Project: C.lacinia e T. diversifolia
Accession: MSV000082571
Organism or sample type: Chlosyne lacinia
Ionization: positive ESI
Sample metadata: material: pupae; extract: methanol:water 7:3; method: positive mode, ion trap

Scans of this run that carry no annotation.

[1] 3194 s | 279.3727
149.1254 : 100.0
205.1624 : 39.5
219.1166 : 38.3
201.0894 : 5.5
260.7734 : 3.1
223.1814 : 3.0

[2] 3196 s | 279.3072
149.1389 : 100.0
219.1472 : 98.5
205.1724 : 47.7
201.1725 : 11.4
191.0827 : 6.2
215.1152 : 3.8
261.2344 : 3.6
199.1170 : 2.0

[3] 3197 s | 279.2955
149.1064 : 100.0
219.1189 : 72.9
205.0963 : 58.0
201.0663 : 16.0
223.0773 : 6.1
269.1482 : 5.3
243.1951 : 5.2
220.1644 : 3.8

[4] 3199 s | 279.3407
149.1452 : 100.0
219.1632 : 42.6
205.1301 : 26.5
201.0976 : 8.2
223.1809 : 2.2

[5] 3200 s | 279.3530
149.1219 : 100.0
219.1413 : 63.1
205.1311 : 25.9
201.1299 : 10.4
223.1311 : 5.1
167.1236 : 4.1
191.1325 : 3.5
260.3044 : 2.3
233.0858 : 2.1

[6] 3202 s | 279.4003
149.1195 : 100.0
205.1022 : 41.1
219.1107 : 34.6
201.0699 : 11.7
191.1314 : 8.6
223.1207 : 6.1

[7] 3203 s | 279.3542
149.1243 : 100.0
219.1356 : 58.9
205.0546 : 39.4
201.1022 : 12.3
261.2875 : 6.1
215.1170 : 2.2
255.9916 : 2.0

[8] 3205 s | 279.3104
149.1542 : 100.0
219.1213 : 64.6
205.1713 : 19.9
204.8920 : 11.2
201.1234 : 9.1
261.2557 : 3.0
223.1536 : 2.7
213.1480 : 2.2
167.1170 : 2.1

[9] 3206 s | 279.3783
149.1027 : 100.0
219.1417 : 89.9
205.1438 : 64.7
201.0634 : 12.9
243.1483 : 5.7
215.0741 : 4.5
167.0860 : 3.6
223.1055 : 3.4
204.2034 : 3.3
236.8670 : 2.4

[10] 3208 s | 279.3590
149.1059 : 100.0
219.1328 : 58.4
205.1113 : 56.9
201.1566 : 10.8
215.1807 : 8.8
191.0761 : 5.0
256.0143 : 2.9
223.1813 : 2.8
233.0235 : 2.4

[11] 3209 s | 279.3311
149.1295 : 100.0
205.1685 : 52.7
219.1134 : 45.0
223.0574 : 6.2
201.1565 : 4.8

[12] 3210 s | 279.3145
149.1123 : 100.0
219.1303 : 89.2
205.1444 : 43.4
223.1164 : 6.8
201.1351 : 6.1
261.1602 : 4.5
209.2335 : 4.0
203.9945 : 3.9
255.9608 : 3.7
167.1116 : 2.4

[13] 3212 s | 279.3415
149.1379 : 100.0
205.0960 : 40.9
219.1476 : 37.0
261.3077 : 2.6
195.1488 : 2.3
167.1251 : 2.3
201.0241 : 2.3

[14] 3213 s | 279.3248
149.1318 : 100.0
219.1329 : 80.3
205.1369 : 32.6
201.0985 : 16.4
222.1482 : 4.6
215.2046 : 4.0
258.0233 : 2.9
243.2309 : 2.4
167.0921 : 2.4
204.2390 : 2.3
173.1170 : 2.1

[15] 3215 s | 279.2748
149.1145 : 100.0
219.1837 : 45.8
205.1473 : 31.8
201.1319 : 2.8
243.0643 : 2.1

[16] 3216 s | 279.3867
149.1148 : 100.0
205.1327 : 45.1
219.1215 : 43.6
201.1185 : 7.7
173.1795 : 5.3
261.2108 : 2.5
223.1182 : 2.2

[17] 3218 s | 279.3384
149.1083 : 100.0
219.1385 : 64.6
205.1312 : 57.6
191.0420 : 14.6
201.0603 : 11.2
223.1524 : 8.5

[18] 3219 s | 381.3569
243.1989 : 100.0
261.2113 : 63.2
215.1382 : 46.7
225.1432 : 43.7
197.1378 : 40.1
275.2222 : 33.8
187.2123 : 28.2
181.1992 : 27.2
293.2576 : 23.8
199.1728 : 21.6
173.1916 : 17.7
179.1349 : 13.4
149.1957 : 12.6
201.1386 : 9.6
169.1293 : 9.0
159.1938 : 8.3
163.1773 : 8.2
233.2218 : 7.0
205.2011 : 6.9
217.1373 : 6.6
221.0326 : 5.1
265.2511 : 4.8
141.1483 : 4.7
111.1480 : 4.3
151.1133 : 4.2
349.1793 : 4.1
213.2105 : 3.8
148.9649 : 3.5

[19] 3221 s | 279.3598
219.0726 : 100.0
149.1159 : 97.9
205.1567 : 48.7
204.8413 : 12.9
201.1121 : 10.4
261.2106 : 5.5
223.1269 : 4.9
183.0858 : 4.6
191.1479 : 2.7

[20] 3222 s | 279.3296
149.1423 : 100.0
219.1512 : 42.3
205.1157 : 41.6
201.1057 : 10.3
261.1699 : 4.5
223.1778 : 4.1
166.9921 : 3.2
237.1793 : 2.9
219.9921 : 2.2

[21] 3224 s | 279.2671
149.1158 : 100.0
219.1231 : 49.9
205.1713 : 44.6
201.0034 : 8.2
261.2647 : 4.7
201.2112 : 4.7
242.9621 : 3.5
204.7714 : 2.6
243.2654 : 2.5

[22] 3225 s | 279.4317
149.0982 : 100.0
219.1164 : 75.2
205.1285 : 56.4
201.1225 : 17.4
197.1608 : 2.9
261.0857 : 2.0

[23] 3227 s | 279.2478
149.1334 : 100.0
219.1743 : 40.7
205.1136 : 39.3
201.1480 : 13.9
191.1307 : 4.5
223.0455 : 4.0
243.1797 : 3.7
173.1170 : 2.5

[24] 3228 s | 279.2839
149.1208 : 100.0
219.0976 : 71.6
205.1266 : 51.4
191.1796 : 5.3
201.1274 : 3.6
237.8047 : 2.6
243.2417 : 2.4

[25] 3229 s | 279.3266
149.1073 : 100.0
219.1224 : 60.5
205.1196 : 53.7
201.1232 : 10.7
243.2009 : 5.6
221.1169 : 3.0
223.1794 : 2.2

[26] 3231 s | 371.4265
147.1558 : 100.0
259.2935 : 46.0
241.2686 : 24.3
240.7962 : 17.6
355.1512 : 15.2
314.7733 : 9.5
354.3671 : 7.6
147.8668 : 4.6
283.2751 : 3.9
179.0545 : 3.1
283.0494 : 2.3
204.0857 : 2.3

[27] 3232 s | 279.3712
149.1073 : 100.0
219.1080 : 50.3
205.1228 : 34.6
191.0862 : 7.6
201.1148 : 4.7
220.1170 : 2.9

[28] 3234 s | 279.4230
149.1359 : 100.0
219.1131 : 67.1
205.1338 : 60.3
201.1541 : 9.0
223.1712 : 8.5
191.1369 : 6.8
204.8037 : 5.9
248.2108 : 4.0
264.1479 : 3.3
165.2110 : 3.0
201.9926 : 2.8
233.9608 : 2.3

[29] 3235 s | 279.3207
149.1465 : 100.0
219.1315 : 54.7
205.0874 : 36.6
201.1244 : 22.8
191.0415 : 4.4
225.1484 : 3.8
167.0762 : 2.2

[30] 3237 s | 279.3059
149.1039 : 100.0
205.1300 : 35.0
219.1500 : 34.9
201.1208 : 7.2
167.1100 : 3.8
236.2730 : 2.5
223.2113 : 2.4
255.8060 : 2.4
242.2422 : 2.3
204.1492 : 2.2

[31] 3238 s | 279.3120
149.1286 : 100.0
219.1065 : 72.5
205.0831 : 51.2
201.2088 : 15.0
233.1169 : 6.3
191.1113 : 4.8
167.1172 : 3.1
251.1483 : 2.7

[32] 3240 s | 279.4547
149.1094 : 100.0
219.1272 : 68.3
205.1316 : 58.7
201.1366 : 20.2
261.1702 : 6.0
204.7594 : 3.8
243.2731 : 3.0
204.0853 : 2.6
177.2110 : 2.4
163.0853 : 2.2

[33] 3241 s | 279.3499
149.1137 : 100.0
219.1193 : 82.3
205.1293 : 26.9
201.1149 : 11.5
223.1715 : 4.9
261.2154 : 4.1
215.0987 : 2.7
191.1375 : 2.7
217.1167 : 2.5

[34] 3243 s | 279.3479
149.0954 : 100.0
219.1361 : 43.9
205.1186 : 29.1
261.2386 : 10.2
201.0752 : 7.7
206.1480 : 3.1
243.1546 : 2.9
191.0256 : 2.6
201.2482 : 2.1

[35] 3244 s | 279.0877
149.1090 : 100.0
219.1343 : 84.7
205.0801 : 55.9
201.1223 : 11.7
191.0375 : 5.8
167.1011 : 5.3
215.1659 : 3.9
190.8066 : 2.9

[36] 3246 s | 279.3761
149.1079 : 100.0
219.1322 : 52.2
205.0606 : 20.9
223.1820 : 11.8
201.0992 : 7.4
237.9919 : 2.1

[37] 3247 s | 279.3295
149.1189 : 100.0
219.1093 : 50.1
205.1446 : 40.0
201.1074 : 8.8
191.1845 : 5.2
261.2496 : 4.7
167.1169 : 3.8
151.0858 : 3.7
223.1825 : 2.8
204.1488 : 2.2

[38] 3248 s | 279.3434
149.1221 : 100.0
219.1115 : 48.5
204.9648 : 23.2
205.1857 : 16.1
201.1898 : 5.1
189.2107 : 3.6
205.7731 : 3.1
191.1193 : 2.2

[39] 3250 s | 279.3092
149.1306 : 100.0
219.1549 : 46.0
205.1178 : 32.4
201.0936 : 10.7
204.7707 : 4.8
220.1794 : 2.0
121.1090 : 2.0

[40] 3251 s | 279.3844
149.1404 : 100.0
219.1281 : 63.9
205.1429 : 53.0
201.0945 : 9.9
147.1481 : 3.4
243.1169 : 3.3
191.1239 : 2.9
256.9660 : 2.1

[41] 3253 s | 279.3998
219.1118 : 100.0
149.1145 : 83.9
205.1224 : 49.7
201.1149 : 8.7
261.2107 : 6.2

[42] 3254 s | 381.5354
243.1167 : 100.0
215.1357 : 93.4
261.1987 : 79.1
275.2195 : 66.5
197.1250 : 44.9
187.2333 : 41.6
225.1686 : 37.5
181.2319 : 32.9
293.2346 : 22.5
179.1726 : 22.2
173.1191 : 22.1
199.1779 : 21.9
201.1142 : 19.4
205.1580 : 16.9
183.1871 : 15.2
211.2108 : 10.9
157.1571 : 10.3
172.0545 : 9.1
135.1378 : 8.9
379.8363 : 8.1
265.2108 : 8.1
244.1169 : 8.0
169.1327 : 8.0
363.2114 : 7.6
257.1475 : 7.6
349.2734 : 7.0
161.1382 : 6.7
247.1482 : 6.7

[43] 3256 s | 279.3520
149.1432 : 100.0
219.1361 : 48.4
205.1269 : 41.5
201.1075 : 9.2
163.1482 : 4.1
243.2367 : 4.0
223.0786 : 3.9
173.0249 : 3.3
261.3002 : 2.8

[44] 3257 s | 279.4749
149.1005 : 100.0
219.1249 : 67.4
205.1240 : 53.2
223.0704 : 3.7
201.0250 : 3.5
209.2108 : 2.5
190.9428 : 2.0

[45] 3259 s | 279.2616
149.1321 : 100.0
219.1358 : 74.2
205.1169 : 40.7
201.1181 : 19.3
199.0857 : 2.6
221.1485 : 2.5
225.2415 : 2.4

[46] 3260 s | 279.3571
149.1281 : 100.0
219.1707 : 70.6
205.1499 : 43.5
201.0855 : 9.4
261.0857 : 5.7
199.1484 : 2.1

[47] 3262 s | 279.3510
149.1116 : 100.0
219.1299 : 77.9
205.1601 : 36.8
201.0943 : 5.4
223.1053 : 4.7
233.0858 : 3.5
220.0543 : 3.1
215.0823 : 2.3
166.1168 : 2.1
173.1426 : 2.0

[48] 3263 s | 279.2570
149.1073 : 100.0
219.1226 : 57.3
205.1166 : 43.2
201.1331 : 5.2
261.2209 : 5.0
191.0605 : 3.4
220.1171 : 2.1

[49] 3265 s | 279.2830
149.1286 : 100.0
219.1296 : 59.8
205.0883 : 53.7
261.1712 : 6.1
201.1590 : 5.2
223.0980 : 4.3
191.1930 : 2.4
255.8736 : 2.2

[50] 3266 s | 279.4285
149.1129 : 100.0
219.1541 : 79.8
205.1141 : 69.1
201.1735 : 17.4
261.1052 : 3.3
251.3049 : 3.0
244.1796 : 3.0
243.1755 : 2.4
208.1793 : 2.1

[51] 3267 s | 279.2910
149.1313 : 100.0
205.1806 : 29.3
219.1202 : 24.4
201.1739 : 8.3
223.1259 : 5.1
243.1400 : 3.2
215.2733 : 2.3
